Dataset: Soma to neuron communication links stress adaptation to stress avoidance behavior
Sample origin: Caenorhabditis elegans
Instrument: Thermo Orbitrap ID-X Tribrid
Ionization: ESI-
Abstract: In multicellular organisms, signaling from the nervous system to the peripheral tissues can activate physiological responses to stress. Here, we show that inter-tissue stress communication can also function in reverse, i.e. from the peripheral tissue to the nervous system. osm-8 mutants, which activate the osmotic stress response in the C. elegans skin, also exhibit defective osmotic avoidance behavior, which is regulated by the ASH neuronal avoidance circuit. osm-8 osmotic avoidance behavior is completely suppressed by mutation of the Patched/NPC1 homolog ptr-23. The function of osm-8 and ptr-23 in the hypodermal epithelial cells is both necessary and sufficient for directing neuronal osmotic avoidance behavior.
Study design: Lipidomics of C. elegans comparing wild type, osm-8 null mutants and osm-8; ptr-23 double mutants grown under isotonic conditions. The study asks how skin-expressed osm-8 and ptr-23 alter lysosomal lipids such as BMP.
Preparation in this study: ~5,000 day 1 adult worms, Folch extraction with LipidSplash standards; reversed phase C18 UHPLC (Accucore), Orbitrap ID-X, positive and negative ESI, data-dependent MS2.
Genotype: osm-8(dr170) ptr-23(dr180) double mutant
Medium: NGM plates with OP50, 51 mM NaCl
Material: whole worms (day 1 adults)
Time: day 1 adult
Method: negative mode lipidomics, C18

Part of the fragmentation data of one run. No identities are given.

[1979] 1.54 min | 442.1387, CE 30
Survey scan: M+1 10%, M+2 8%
strong (>30%): 61.9882 426.0761
medium (5-30%): 59.0139 76.9468

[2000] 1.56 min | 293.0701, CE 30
strong (>30%): 59.0139 233.1046 293.0740
medium (5-30%): 65.8993 163.0035 191.0719

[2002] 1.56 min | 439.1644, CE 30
strong (>30%): 361.1323
medium (5-30%): 59.0139 78.9187 361.1853

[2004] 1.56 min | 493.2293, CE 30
strong (>30%): 61.9884 297.2442
medium (5-30%): 112.9858 298.2475

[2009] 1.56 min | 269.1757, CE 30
strong (>30%): 77.9028 269.1779

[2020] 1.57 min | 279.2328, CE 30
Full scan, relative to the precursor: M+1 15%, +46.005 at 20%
strong (>30%): 279.2311
medium (5-30%): 108.8822 207.0594

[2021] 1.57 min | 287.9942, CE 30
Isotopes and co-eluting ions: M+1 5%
strong (>30%): 59.0138
medium (5-30%): 99.0456 127.0873 227.9727

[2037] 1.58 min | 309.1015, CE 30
strong (>30%): 114.1146 150.9892
medium (5-30%): 59.0140

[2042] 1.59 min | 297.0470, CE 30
strong (>30%): 50.0612 215.0931 297.0476

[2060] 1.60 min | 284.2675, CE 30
strong (>30%): 284.2678
medium (5-30%): 59.0138 270.0892

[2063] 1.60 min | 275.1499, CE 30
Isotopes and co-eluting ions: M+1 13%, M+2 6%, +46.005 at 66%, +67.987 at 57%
strong (>30%): 59.0139 65.9059 136.0852 275.1517

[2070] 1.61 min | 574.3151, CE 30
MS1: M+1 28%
strong (>30%): 61.9884 275.2026
medium (5-30%): 112.9854 231.2117

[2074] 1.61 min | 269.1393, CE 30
strong (>30%): 269.2130 269.2496
medium (5-30%): 268.2356 269.1425 269.1775

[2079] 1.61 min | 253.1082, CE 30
strong (>30%): 171.1399 209.1552
medium (5-30%): 78.8720 96.1139 121.9797 127.0856 202.0619 202.0858

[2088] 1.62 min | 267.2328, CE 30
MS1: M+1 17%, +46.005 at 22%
strong (>30%): 267.2323
weak (<5%): 70.9991

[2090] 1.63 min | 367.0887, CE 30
strong (>30%): 367.0892
medium (5-30%): 351.0585
weak (<5%): 274.9068

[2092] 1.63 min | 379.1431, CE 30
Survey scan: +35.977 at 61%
strong (>30%): 361.1329
medium (5-30%): 59.0139 60.1083 70.5737 70.7688 122.5605 361.1851
weak (<5%): 70.4429

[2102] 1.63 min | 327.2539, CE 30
strong (>30%): 59.0139 327.2565
medium (5-30%): 65.0447 113.0607 309.2469

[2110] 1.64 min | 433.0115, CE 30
strong (>30%): 59.0139 87.0087 284.9754
medium (5-30%): 61.9885 433.0158

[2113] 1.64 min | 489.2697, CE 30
strong (>30%): 57.0346 59.0136 68.9277 219.2696 489.2766

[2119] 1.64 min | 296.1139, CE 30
strong (>30%): 100.8835 296.1140

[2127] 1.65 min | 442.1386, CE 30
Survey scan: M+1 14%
strong (>30%): 61.9882 426.0753
medium (5-30%): 59.0137 293.0699

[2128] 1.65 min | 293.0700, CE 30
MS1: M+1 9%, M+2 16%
strong (>30%): 293.0705
medium (5-30%): 59.0140 84.9590 129.9913 171.8311 192.1168 196.0404 233.1057

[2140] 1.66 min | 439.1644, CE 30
strong (>30%): 361.1329
medium (5-30%): 76.9423 87.0090 256.8339 270.2712 421.1031

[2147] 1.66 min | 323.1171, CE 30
strong (>30%): 150.9887
medium (5-30%): 188.0097

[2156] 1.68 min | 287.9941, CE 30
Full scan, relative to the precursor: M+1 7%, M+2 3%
strong (>30%): 59.0138
medium (5-30%): 110.9147 203.9739 227.9749

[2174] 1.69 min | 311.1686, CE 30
strong (>30%): 311.1701
medium (5-30%): 59.0138

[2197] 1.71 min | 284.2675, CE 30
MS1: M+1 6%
strong (>30%): 284.2675
medium (5-30%): 59.0139 87.0087 97.0651 173.0952 226.8299

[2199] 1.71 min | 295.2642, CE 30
strong (>30%): 295.2654
medium (5-30%): 51.4347

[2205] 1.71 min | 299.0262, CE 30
strong (>30%): 59.0139 217.0033 282.9948 299.0286
medium (5-30%): 87.0089

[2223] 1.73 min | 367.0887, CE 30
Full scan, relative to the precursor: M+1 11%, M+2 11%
strong (>30%): 367.0892
medium (5-30%): 136.9751 156.9874 192.2286 351.0583

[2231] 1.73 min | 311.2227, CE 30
strong (>30%): 138.8809 311.2223

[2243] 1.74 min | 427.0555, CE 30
strong (>30%): 427.0555
medium (5-30%): 59.0138 149.9776 179.1488 367.0888 381.8974

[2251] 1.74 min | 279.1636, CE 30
strong (>30%): 66.0286 93.9880 195.1707 235.9088 279.1672

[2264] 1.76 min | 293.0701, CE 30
strong (>30%): 59.0138 193.1608 293.0707
medium (5-30%): 62.0045 116.9755

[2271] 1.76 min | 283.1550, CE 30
strong (>30%): 83.0501

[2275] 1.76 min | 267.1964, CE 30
strong (>30%): 88.2256 267.1976

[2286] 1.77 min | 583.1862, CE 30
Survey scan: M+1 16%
strong (>30%): 61.9880 198.8753 274.0320 277.8014 583.1880

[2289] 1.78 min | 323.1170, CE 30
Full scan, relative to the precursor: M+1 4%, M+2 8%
strong (>30%): 150.9887
medium (5-30%): 323.1176
weak (<5%): 168.9996

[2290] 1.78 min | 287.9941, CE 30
strong (>30%): 59.0138
medium (5-30%): 124.0848 203.9736 227.9743

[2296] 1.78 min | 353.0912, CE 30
strong (>30%): 59.0140 271.2299 286.7882

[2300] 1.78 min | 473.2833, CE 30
strong (>30%): 59.0138 473.2828
medium (5-30%): 111.8642 143.0712
weak (<5%): 296.0338

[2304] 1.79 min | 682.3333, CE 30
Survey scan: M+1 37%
strong (>30%): 141.0169
medium (5-30%): 76.6061 91.6490 92.0047 101.8045 109.6259 126.4417 622.4318

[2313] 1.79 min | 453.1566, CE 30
strong (>30%): 453.1587
medium (5-30%): 59.0140 61.9884 149.9093

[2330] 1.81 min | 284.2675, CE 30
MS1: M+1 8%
strong (>30%): 284.2679
medium (5-30%): 57.0346 59.0138 71.9287 83.8703 87.0090 225.1956

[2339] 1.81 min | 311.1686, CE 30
strong (>30%): 311.1703
medium (5-30%): 96.9768 140.0219

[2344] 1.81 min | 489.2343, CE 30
strong (>30%): 57.0351 59.0140 87.0090 143.0710 387.4262

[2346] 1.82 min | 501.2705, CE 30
strong (>30%): 57.0346 59.0139 87.0086 284.9750 353.0372
medium (5-30%): 382.2908

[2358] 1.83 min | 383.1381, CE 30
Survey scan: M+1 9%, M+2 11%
strong (>30%): 150.9887 323.1171
medium (5-30%): 59.0139
weak (<5%): 265.8868

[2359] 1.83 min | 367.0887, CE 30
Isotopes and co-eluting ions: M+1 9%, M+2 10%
strong (>30%): 367.0894
medium (5-30%): 98.8566 255.8594 351.0587

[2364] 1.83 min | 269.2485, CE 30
strong (>30%): 269.2492
medium (5-30%): 227.9971

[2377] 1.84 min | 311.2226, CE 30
strong (>30%): 293.2156 311.2220

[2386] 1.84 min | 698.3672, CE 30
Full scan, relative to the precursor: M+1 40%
strong (>30%): 115.0395 301.2183
medium (5-30%): 74.5192 82.1705 83.7911 92.1521 237.3706 262.5518 270.1620

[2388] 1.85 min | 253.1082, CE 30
strong (>30%): 209.1556
medium (5-30%): 65.9438 137.0677 243.0201

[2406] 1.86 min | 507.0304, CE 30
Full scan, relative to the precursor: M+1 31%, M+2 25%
strong (>30%): 284.9740
medium (5-30%): 59.0138 61.9883 102.9100 125.9415 163.8195 358.9923 383.9673

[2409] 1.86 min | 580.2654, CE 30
strong (>30%): 301.2175
medium (5-30%): 61.9884 86.7157 452.2362

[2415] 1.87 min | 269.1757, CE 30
strong (>30%): 76.0291 269.1794

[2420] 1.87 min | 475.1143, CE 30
strong (>30%): 59.0139 277.2177 278.2206
medium (5-30%): 59.0404 61.9884 87.0095 112.9453 323.9571

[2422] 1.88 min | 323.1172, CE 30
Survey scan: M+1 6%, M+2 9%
strong (>30%): 150.9888
medium (5-30%): 168.9994 323.1171

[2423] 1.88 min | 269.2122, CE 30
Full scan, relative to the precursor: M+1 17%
strong (>30%): 269.2128
weak (<5%): 98.0719

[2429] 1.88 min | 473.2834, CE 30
strong (>30%): 59.0138 473.2828
medium (5-30%): 87.0090 97.0661 277.2184

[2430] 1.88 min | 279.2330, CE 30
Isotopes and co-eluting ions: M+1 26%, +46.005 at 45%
strong (>30%): 279.2327
medium (5-30%): 66.0627 85.0557 98.9520 99.9915

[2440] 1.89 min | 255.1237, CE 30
strong (>30%): 211.1329 255.1229

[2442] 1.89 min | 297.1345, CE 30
strong (>30%): 129.8865

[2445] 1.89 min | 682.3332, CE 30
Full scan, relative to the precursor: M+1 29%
strong (>30%): 141.0165
medium (5-30%): 72.0422 113.0883 166.9595

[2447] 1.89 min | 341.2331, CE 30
strong (>30%): 59.0137 59.0320 87.0086 341.2305

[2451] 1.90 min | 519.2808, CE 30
strong (>30%): 59.0139 62.1477 125.4905 269.0443

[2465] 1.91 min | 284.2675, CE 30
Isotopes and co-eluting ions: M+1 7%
strong (>30%): 284.2673
medium (5-30%): 59.0138 87.0088 98.0634

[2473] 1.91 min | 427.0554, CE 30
strong (>30%): 59.0139 427.0571
medium (5-30%): 61.9883 62.9462 73.9347 109.0932 155.8182 155.8340 198.7964 213.7478 283.1650 393.3017

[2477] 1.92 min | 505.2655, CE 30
strong (>30%): 59.0140 61.9884 63.9188 97.0656 133.8402 221.1123 487.0247

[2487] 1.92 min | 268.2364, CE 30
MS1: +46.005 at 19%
strong (>30%): 120.8395 268.2375

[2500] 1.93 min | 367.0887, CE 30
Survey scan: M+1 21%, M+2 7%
strong (>30%): 367.0887
medium (5-30%): 58.8523 71.2311 76.7188 88.6231 127.6116 178.2498 183.6006 351.0611

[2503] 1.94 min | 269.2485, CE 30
strong (>30%): 269.2488
medium (5-30%): 52.9757

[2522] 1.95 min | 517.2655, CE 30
strong (>30%): 59.0139 217.0034 264.8152 284.1187 345.7931 482.3666

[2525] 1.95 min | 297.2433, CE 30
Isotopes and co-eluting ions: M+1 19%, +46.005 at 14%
strong (>30%): 297.2431
weak (<5%): 55.9718

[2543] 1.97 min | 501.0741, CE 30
strong (>30%): 59.0138 163.0336 284.9750 353.0370 501.0760
medium (5-30%): 425.0787

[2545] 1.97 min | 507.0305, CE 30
strong (>30%): 284.9739
medium (5-30%): 61.9884 99.0443 138.0755 169.9461 281.2473 408.1562 463.7323

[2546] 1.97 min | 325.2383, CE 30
strong (>30%): 59.0142 325.2382

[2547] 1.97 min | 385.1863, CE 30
strong (>30%): 51.5557 59.0139 70.5617 79.7648

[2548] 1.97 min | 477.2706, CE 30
strong (>30%): 57.0344 59.0140 113.0608 145.0523
medium (5-30%): 93.9922 97.0663 425.1437

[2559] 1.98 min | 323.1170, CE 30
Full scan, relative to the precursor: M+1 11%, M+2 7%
strong (>30%): 150.9889
medium (5-30%): 60.7261 92.5989 208.9052

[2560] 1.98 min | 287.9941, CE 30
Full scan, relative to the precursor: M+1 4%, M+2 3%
strong (>30%): 59.0139
medium (5-30%): 62.0078 203.9736 227.9734

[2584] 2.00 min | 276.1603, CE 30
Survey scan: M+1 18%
strong (>30%): 276.1590
medium (5-30%): 57.5460 96.8555 130.7312 134.6573 136.4820 136.7810 252.7866

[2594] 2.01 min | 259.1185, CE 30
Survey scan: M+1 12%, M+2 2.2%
strong (>30%): 59.0140 87.0089 259.1208
medium (5-30%): 73.0293 87.0032 99.0451 111.0811 143.0720 153.0927

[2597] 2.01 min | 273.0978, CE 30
strong (>30%): 59.0138 87.0088 127.0406 213.0770 273.0997
medium (5-30%): 218.8761

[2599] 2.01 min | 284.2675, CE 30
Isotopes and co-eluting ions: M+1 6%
strong (>30%): 284.2675
medium (5-30%): 59.0138 121.0286

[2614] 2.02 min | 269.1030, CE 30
strong (>30%): 57.0392

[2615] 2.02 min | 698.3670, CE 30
strong (>30%): 115.0399 301.2180
medium (5-30%): 139.9208 618.3301

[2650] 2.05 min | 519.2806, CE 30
strong (>30%): 59.0139 87.1102 115.9277 385.0887 435.0367 484.0594

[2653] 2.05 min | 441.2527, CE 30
strong (>30%): 425.0769
medium (5-30%): 59.0140 162.1378 225.0074 293.0717 335.0207 341.7766 357.0143 426.0771 441.2529

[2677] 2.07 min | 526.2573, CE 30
strong (>30%): 61.9883 227.2013 452.2789
medium (5-30%): 59.0139 101.9308 290.8532 301.2214 473.6718
